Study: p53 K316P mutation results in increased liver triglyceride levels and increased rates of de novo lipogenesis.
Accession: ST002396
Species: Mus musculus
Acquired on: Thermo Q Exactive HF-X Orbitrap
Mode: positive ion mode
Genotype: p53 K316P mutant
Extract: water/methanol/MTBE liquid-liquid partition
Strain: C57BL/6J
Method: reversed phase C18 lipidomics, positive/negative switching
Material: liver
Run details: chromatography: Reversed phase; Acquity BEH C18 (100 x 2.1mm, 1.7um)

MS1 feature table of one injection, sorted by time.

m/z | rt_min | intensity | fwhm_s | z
919.738 | 12.26 | 2.9e6 | 8 | 1
395.353 | 12.26 | 2.4e6 | 5 | -
901.727 | 12.26 | 2.0e6 | 8 | -
915.706 | 12.26 | 1.8e6 | 18 | -
675.593 | 12.26 | 1.8e6 | 5 | -
941.722 | 12.26 | 1.8e6 | 9 | 1
1635.355 | 12.26 | 1.6e6 | 5 | -
936.768 | 12.26 | 1.5e6 | 11 | -
652.538 | 12.26 | 1.5e6 | 27 | -
496.445 | 12.26 | 1.0e6 | 8 | -
339.346 | 12.26 | 1.0e6 | 8 | -
613.483 | 12.26 | 9.5e5 | 11 | -
875.715 | 12.26 | 8.3e5 | 8 | -
903.821 | 12.26 | 8.1e5 | 8 | -
929.759 | 12.26 | 7.9e5 | 7 | -
830.567 | 12.26 | 7.4e5 | 8 | -
814.552 | 12.26 | 6.0e5 | 7 | -
629.549 | 12.29 | 8.2e6 | 7 | 1
337.274 | 12.29 | 6.6e6 | 8 | 1
589.557 | 12.29 | 4.8e6 | 7 | -
661.541 | 12.29 | 3.2e6 | 9 | -
888.767 | 12.29 | 2.0e6 | 11 | 1
905.759 | 12.29 | 1.5e6 | 13 | 1
774.637 | 12.29 | 1.3e6 | 5 | -
677.513 | 12.29 | 1.2e6 | 8 | -
608.568 | 12.29 | 9.3e5 | 11 | -
598.493 | 12.29 | 6.2e5 | 5 | -
841.718 | 12.31 | 2.5e7 | 5 | 1
804.704 | 12.31 | 2.4e7 | 5 | 1
847.727 | 12.31 | 8.5e6 | 5 | 1
369.337 | 12.31 | 5.9e6 | 5 | -
867.704 | 12.31 | 3.0e6 | 14 | -
1465.973 | 12.31 | 2.7e6 | 14 | 1
909.713 | 12.31 | 2.4e6 | 5 | -
764.573 | 12.31 | 1.9e6 | 34 | -
626.523 | 12.31 | 1.1e6 | 19 | -
495.405 | 12.31 | 9.1e5 | 19 | -
1318.233 | 12.33 | 2.5e7 | 4 | 1
686.586 | 12.33 | 1.3e7 | 5 | 1
905.664 | 12.33 | 3.6e6 | 15 | 1
